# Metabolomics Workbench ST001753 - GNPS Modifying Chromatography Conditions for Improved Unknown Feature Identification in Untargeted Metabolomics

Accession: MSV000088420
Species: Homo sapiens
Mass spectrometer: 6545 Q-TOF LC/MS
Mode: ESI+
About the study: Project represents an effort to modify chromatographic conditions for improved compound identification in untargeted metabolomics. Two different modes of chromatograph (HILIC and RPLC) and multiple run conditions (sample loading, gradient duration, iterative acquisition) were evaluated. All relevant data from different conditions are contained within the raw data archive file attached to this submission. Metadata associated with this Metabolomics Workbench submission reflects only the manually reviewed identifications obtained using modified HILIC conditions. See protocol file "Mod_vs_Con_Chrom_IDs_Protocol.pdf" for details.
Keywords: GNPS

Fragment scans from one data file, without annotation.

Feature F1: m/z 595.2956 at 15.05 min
(595.2975 100) (384.1820 44) (578.2669 21) (292.1270 19) (297.9504 15) (315.1730 14) (325.2265 12) (450.2391 9) (474.0405 9) (502.9619 9) (311.1101 9) (373.1597 8) (554.0134 8) (371.1396 8) (183.0325 7) (448.2233 6) (471.6515 6) (577.1577 6) (395.1464 5) (231.1049 5) (187.1092 5) (362.0141 5) (574.4484 5) (374.1669 5) (546.7737 4) (586.7268 4) (448.5131 3) (189.0882 3) (384.9520 3) (436.9886 3) (354.1590 3) (140.0635 3) (441.2079 3) (578.4810 3) (268.0616 3) (579.2675 2)

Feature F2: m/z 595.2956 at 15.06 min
(595.2958 100) (384.1858 67) (578.2684 24) (495.1914 11) (559.1295 11) (486.0350 11) (213.1511 10) (587.2579 10) (586.3071 9) (448.2178 9) (367.1552 9) (70.0639 8) (469.0034 8) (439.1916 8) (550.2203 8) (308.8503 7) (177.0320 7) (566.2258 7) (406.1981 7) (516.1636 6) (129.0996 5) (458.0050 5) (552.1500 5) (491.0582 5) (579.2676 4) (555.2725 4) (431.2091 4) (551.2206 3) (523.2969 3)

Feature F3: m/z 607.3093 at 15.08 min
(381.2100 100) (474.2337 68) (607.3092 55) (266.1464 43) (254.1461 27) (488.2473 27) (417.2189 25) (238.1530 24) (589.2974 21) (289.1215 16) (414.0507 16) (404.6738 15) (239.0977 15) (446.2347 13) (384.9974 13) (436.1066 13) (432.0282 12) (352.0576 12) (191.1016 12) (346.0085 11) (280.1364 10) (344.1924 8) (478.2554 8) (383.0444 8) (403.2022 7) (598.6547 7) (244.9838 7) (306.1459 7) (510.2652 7) (209.0879 6) (155.0789 6) (345.1008 6) (533.1380 6) (492.2329 5) (482.7864 5) (278.1501 5)

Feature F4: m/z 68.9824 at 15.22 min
(42.0341 100) (41.0394 30) (54.0335 12) (40.9881 10)

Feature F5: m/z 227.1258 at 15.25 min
(69.0456 100) (127.0177 95) (81.0711 89) (164.9599 71) (69.0685 58) (139.0052 50) (167.8589 50) (139.9517 38) (102.0572 33) (128.0692 32) (126.0411 32) (69.0332 24) (145.0982 23) (168.8548 22) (108.9723 22) (40.9617 22) (84.9593 15) (97.9694 14) (225.1374 13) (162.0798 10) (127.0582 6) (128.0952 5)

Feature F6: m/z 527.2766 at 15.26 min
(225.0970 100) (289.1604 78) (296.1338 39) (527.2729 32) (197.1029 21) (208.0707 16) (110.0712 13) (517.2698 12) (226.1000 9) (404.1881 8) (409.2174 8) (290.1638 6) (195.0872 6) (167.0907 6) (166.0598 6) (175.1181 6) (483.7547 6) (278.1244 6) (297.1336 5) (207.0849 5) (381.2220 5) (518.2761 4)

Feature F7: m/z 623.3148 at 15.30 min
(623.3097 100) (617.9460 12) (606.2762 10) (492.2568 9) (129.0988 6) (605.7910 6) (528.8190 5) (290.1661 5) (116.0718 5) (605.2171 4) (406.0242 4) (510.2714 4) (414.1490 3) (605.8209 3) (549.2501 3) (534.2985 3) (454.1624 3) (509.2762 3) (556.2180 2) (526.7877 1) (174.0889 1) (538.3682 1) (432.8106 1) (491.2799 1) (568.1893 1) (528.8654 1) (357.3803 1) (592.2457 1) (621.4639 1)

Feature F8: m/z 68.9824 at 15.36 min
(41.0392 100) (42.0343 15)

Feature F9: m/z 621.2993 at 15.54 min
(214.1162 100) (147.0752 67) (294.1425 56) (346.0075 54) (328.1602 46) (262.1152 46) (186.1232 44) (408.1906 43) (391.1664 42) (604.2788 39) (84.0811 35) (475.2275 35) (101.0716 34) (258.0262 27) (296.1341 27) (537.2722 26) (160.0577 25) (293.0925 25) (86.0950 23) (374.1282 23) (206.0787 22) (175.0873 22) (621.2914 22) (409.2190 21) (593.2836 20) (329.1668 19) (426.2469 19) (313.1790 19) (390.1689 18) (494.1606 18) (482.2074 17) (476.2309 17) (102.0560 16) (557.1375 16) (130.0477 16) (605.3344 15)

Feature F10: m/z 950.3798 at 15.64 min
(950.3761 100) (459.1763 20) (726.2711 11) (932.3522 10) (907.3826 5) (731.0675 5) (897.1534 4) (895.1332 3) (704.3530 3) (569.1829 2) (459.2405 2) (682.1221 2) (912.1627 1) (940.3997 1)

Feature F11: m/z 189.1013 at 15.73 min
(189.0999 100) (174.0793 59) (171.0264 13) (56.9635 10) (121.0643 10) (153.0575 8) (128.8692 8) (160.0729 8) (75.0422 7) (129.0129 7) (79.0428 7) (132.0629 6) (65.0396 6) (143.1593 6) (101.9663 6) (143.0321 4) (119.0660 4) (116.9246 4) (133.1022 4) (98.9822 4) (56.9422 4) (133.0739 4) (77.0368 3) (117.0194 3) (134.0586 3) (145.0480 3) (141.0237 3)

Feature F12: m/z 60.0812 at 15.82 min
(44.0502 100) (60.0816 45) (45.0579 35) (42.0344 22) (44.0143 6) (43.0171 5)

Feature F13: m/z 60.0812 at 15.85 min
(44.0503 100) (45.0581 30) (60.0812 28) (42.0346 22) (43.0190 7)

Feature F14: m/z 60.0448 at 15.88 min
(44.0502 100) (45.0580 25) (43.0182 7) (42.0341 7) (60.0442 6)

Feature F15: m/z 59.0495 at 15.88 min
(43.0187 100) (43.0434 69) (44.0268 38) (41.0394 33) (44.0500 22) (42.0333 21) (59.0473 15)

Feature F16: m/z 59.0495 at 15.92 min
(43.2755 100) (42.0329 99)

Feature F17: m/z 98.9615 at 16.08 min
(80.9733 100) (55.9812 68) (70.9425 47) (55.9348 32) (42.9856 22) (54.0418 22) (81.9601 20) (43.0179 19) (71.9299 18) (62.9625 16) (42.0465 15) (43.0280 14) (55.0531 13) (53.9404 9) (42.0331 9) (69.0506 7) (43.0557 6)

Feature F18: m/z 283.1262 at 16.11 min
(45.0338 100) (89.0601 87) (86.0972 52) (207.0758 51) (195.1097 49) (113.0581 37) (147.9555 36) (123.0503 35) (163.0702 31) (237.1661 27) (238.1004 27) (251.7841 26) (209.0816 26) (43.0197 26) (44.0483 21) (223.9863 20) (193.0771 18) (56.0510 18) (247.1777 17) (247.0950 15) (185.0527 14) (210.0834 14) (105.1086 12) (256.1523 10) (158.0890 9) (237.1078 9) (95.0877 9) (238.9362 7) (236.8924 7) (266.1010 6) (134.9737 6) (227.0313 5) (279.1138 4)

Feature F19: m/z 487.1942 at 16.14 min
(209.1009 100) (487.1899 22) (110.0721 20) (192.0741 20) (416.1578 18) (181.1061 13) (136.0888 13) (312.1217 13) (245.1852 12) (480.7255 10) (399.1514 9) (210.1062 8) (372.1596 8) (321.1530 8) (248.1084 7) (207.1131 7) (224.0224 7) (180.0761 7) (318.1153 7) (203.1774 6) (166.0583 5) (452.1530 5) (372.1183 5) (307.1100 5) (397.9362 5) (165.1124 4) (330.0410 4) (241.1039 4)

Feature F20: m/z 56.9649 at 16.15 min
(56.9651 100) (42.0344 14)

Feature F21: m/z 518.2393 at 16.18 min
(342.2048 100) (157.0639 73) (187.1064 47) (258.1410 47) (332.1765 44) (70.0646 39) (518.2324 29) (324.1946 27) (293.1416 21) (310.0615 20) (157.1349 19) (501.0789 18) (324.9896 18) (359.8141 18) (403.2193 17) (343.2048 16) (283.0794 15) (148.0579 14) (294.0542 14) (490.1284 14) (175.0730 14) (101.0730 13) (249.1129 13) (261.1454 12) (213.1151 12) (109.0993 11) (314.0129 10) (346.1368 10) (244.9852 10) (204.0905 10) (237.1178 9) (210.0121 9) (91.0509 9) (443.9293 8) (107.0839 8) (173.0610 8)

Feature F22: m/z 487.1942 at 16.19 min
(209.1022 100) (228.1318 71) (155.9732 50) (215.1416 45) (84.0809 44) (452.0868 43) (86.0931 41) (459.2003 41) (133.0198 37) (312.1137 36) (453.1438 35) (311.1773 32) (226.1156 32) (72.0822 32) (267.9381 31) (442.9865 29) (242.1459 28) (166.0586 28) (177.0571 26) (170.0412 26) (273.1333 25) (476.7399 25) (427.1435 24) (318.1156 23) (161.0111 21) (443.3437 21) (311.0203 21) (159.0880 20) (197.0997 20) (181.1020 20) (369.0540 19) (472.6606 18) (192.0772 17) (398.0039 16) (228.0069 16) (238.1205 15)

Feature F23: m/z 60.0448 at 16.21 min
(44.0502 100) (45.0582 24) (43.0187 17) (42.0342 13) (43.0287 9)

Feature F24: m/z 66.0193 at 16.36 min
(56.9647 100) (40.0181 9)

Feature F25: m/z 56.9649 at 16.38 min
(56.9654 100) (41.0407 4) (42.0338 2)

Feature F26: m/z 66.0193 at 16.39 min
(42.0334 100) (40.0262 39)

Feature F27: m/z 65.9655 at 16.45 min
(65.9656 100) (65.0246 45) (65.0360 42) (65.7026 4)

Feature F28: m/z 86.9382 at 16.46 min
(44.0503 100) (70.9422 65) (56.0502 63) (57.0573 34) (56.9643 34) (65.9660 23) (41.0397 21) (43.0170 19) (42.0435 17) (55.9344 16) (43.0539 10) (58.9968 6) (69.9321 6)

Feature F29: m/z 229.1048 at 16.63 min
(86.0973 100) (154.9775 52) (184.0066 49) (130.0671 47) (109.0645 47) (157.0817 46) (142.0867 41) (137.9935 40) (133.0993 38) (98.9745 36) (173.8660 30) (115.0529 29) (169.0685 27) (187.9972 26) (186.0445 23) (84.9725 23) (75.0250 22) (137.0023 21) (183.0096 16) (183.0840 14) (76.9269 14) (41.0378 13) (211.9636 12) (127.0255 10) (144.0384 9) (179.0293 7) (118.9373 4)

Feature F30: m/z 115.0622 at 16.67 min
(89.0387 100) (70.9426 99) (69.9332 82) (57.0350 51) (72.9375 32) (56.9659 29) (86.9364 27) (58.9431 26) (43.0184 25) (57.9348 24) (73.9318 23) (44.9933 20) (43.0302 17) (82.9407 14) (65.0395 13) (80.0579 13) (75.0212 13) (55.9344 12) (71.9519 10) (63.0220 8)

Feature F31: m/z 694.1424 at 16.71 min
(694.1378 100) (591.6972 19) (566.6811 19) (327.1315 13) (565.2186 13) (177.0839 12) (489.1038 10) (585.1936 7) (613.6487 7) (571.7358 7) (601.1091 6) (186.0410 4) (568.2093 4) (347.1657 3) (614.2295 3) (548.2491 3) (362.0565 3) (691.9673 3) (452.8053 2) (431.2138 2) (591.7788 2) (534.2700 1) (327.1686 1) (566.7632 1) (592.6862 1) (635.4127 1) (591.8151 1)

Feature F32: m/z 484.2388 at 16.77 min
(110.0721 100) (129.1026 94) (484.2376 52) (224.0845 51) (355.1048 44) (324.1125 41) (269.1584 39) (393.9695 36) (226.1489 33) (362.0833 27) (467.2218 27) (87.0545 27) (70.0645 26) (195.0840 26) (279.1256 25) (447.2084 25) (100.0732 23) (234.1463 23) (436.9555 22) (235.0575 21) (428.6689 19) (96.0769 18) (284.1620 18) (256.1187 17) (250.0403 16) (297.0061 15) (462.7505 14) (464.1112 13) (285.1504 13) (466.1067 12) (354.0157 11) (466.3027 11) (426.9784 11) (368.1497 11) (216.1252 10) (110.0931 10)

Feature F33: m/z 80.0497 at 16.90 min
(53.0391 100) (80.0493 60) (77.0377 22) (78.0412 16) (52.0264 7)

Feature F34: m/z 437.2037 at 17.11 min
(375.1968 100) (336.1519 62) (271.0171 48) (405.2134 43) (85.0648 42) (70.0658 42) (318.1368 40) (194.0797 35) (150.0887 33) (277.8068 30) (198.1206 29) (290.1446 29) (141.1002 25) (227.0491 24) (101.0691 21) (307.9698 21) (246.1202 20) (194.1200 20) (167.0296 19) (337.1513 18) (252.0554 17) (320.0453 17) (197.0833 16) (313.0459 15) (293.9710 15) (392.1803 15) (394.0531 14) (137.0914 14) (336.0930 13) (405.1192 13) (419.1952 12) (393.1666 12) (247.0737 11) (367.1837 11) (175.1217 11) (353.1720 11)

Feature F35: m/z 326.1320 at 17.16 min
(86.0980 100) (44.0501 58) (233.0108 37) (251.0175 30) (221.0103 30) (72.0796 16) (187.0574 16) (224.0922 14) (222.0103 13) (72.0429 13) (70.0655 13) (87.0925 13) (183.0694 12) (316.9936 12) (211.0608 12) (266.0326 11) (175.0849 10) (196.0615 10) (59.0507 10) (160.0786 10) (73.0403 10) (98.9821 9) (249.0040 9) (148.9762 9) (223.0279 9) (143.1134 8) (262.0754 8) (324.0667 8) (129.1005 8) (189.1111 8) (310.1145 8) (126.0885 8) (289.8354 7) (268.0722 7) (279.0183 7) (280.0228 7)

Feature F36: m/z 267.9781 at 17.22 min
(225.9660 100) (117.0575 50) (145.0475 25) (148.0148 21) (143.0729 20) (267.9756 19) (166.0834 17) (69.0677 16) (129.1008 15) (134.9917 14) (44.0508 14) (86.0965 14) (178.0199 12) (181.9169 12) (221.9657 12) (159.0641 10) (173.9952 10) (197.9725 9) (70.0631 7) (129.0536 6) (195.1944 6) (264.0293 6) (122.0250 6) (233.0170 6) (159.9911 5)

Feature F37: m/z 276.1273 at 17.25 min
(135.0797 100) (185.0447 44) (115.0067 44) (133.0657 41) (163.0727 41) (129.0199 33) (56.9650 33) (181.0816 28) (88.0367 28) (154.0564 27) (213.0734 25) (187.9635 24) (229.0750 24) (70.0633 24) (117.0755 22) (244.8312 20) (231.0817 20) (203.0132 19) (109.0994 19) (84.0800 19) (153.0903 18) (77.0370 18) (109.9661 18) (173.0489 18) (188.0519 18) (132.0825 17) (191.0148 17) (100.1136 17) (258.9014 17) (96.9969 14) (136.0806 13) (157.9925 13) (172.0404 12) (97.9923 12) (186.9165 12) (110.0714 12)

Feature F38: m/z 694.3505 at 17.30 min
(694.3465 100) (605.3263 7) (221.0891 6) (404.1838 6) (582.9621 5) (575.1409 5) (562.2939 4) (661.2911 3) (600.0889 3) (623.3532 2) (70.0650 2) (653.9982 2) (460.1474 2) (660.2846 2) (672.3066 2) (606.3442 2) (611.6819 2) (677.3638 2) (678.7212 1) (569.1176 1) (269.1075 1) (112.0879 1) (506.0524 1) (690.6871 1) (563.2842 1) (565.2101 1) (580.2891 1) (221.1182 1) (689.3164 1) (677.2906 1) (665.2195 1) (606.3860 1)

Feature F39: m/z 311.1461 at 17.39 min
(253.1037 100) (311.1433 80) (107.0484 30) (227.0496 30) (159.1148 27) (236.9907 27) (235.0251 26) (231.0959 25) (279.0747 24) (132.0631 24) (296.0013 23) (223.0942 23) (131.0171 22) (221.0074 20) (265.1541 20) (195.0621 20) (123.9506 19) (197.0366 17) (212.0986 16) (191.9308 16) (196.9862 16) (166.1219 15) (136.0746 14) (266.0933 14) (188.0651 13) (223.0335 13) (196.9336 13) (192.9816 12) (182.0235 11) (81.0691 11) (304.1371 10) (207.0110 10) (121.0984 10) (83.0862 10) (164.8948 9) (162.0716 9)

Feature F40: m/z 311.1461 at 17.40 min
(253.1047 100) (311.1424 96) (296.0078 54) (175.0074 46) (234.0899 44) (139.0723 43) (207.0111 36) (293.0078 36) (130.0668 31) (86.0956 30) (275.1975 27) (189.8693 27) (71.0865 25) (223.1346 24) (183.0279 24) (267.1140 23) (122.0956 22) (278.0299 21) (155.0294 21) (69.0326 21) (70.0633 19) (195.0657 19) (165.1229 18) (234.1829 18) (176.0655 16) (180.1108 15) (124.9898 14) (220.0852 14) (184.9558 14) (219.0435 12) (194.0271 12) (161.0567 11) (253.0019 11) (247.1043 11) (309.1512 9) (266.0094 9)
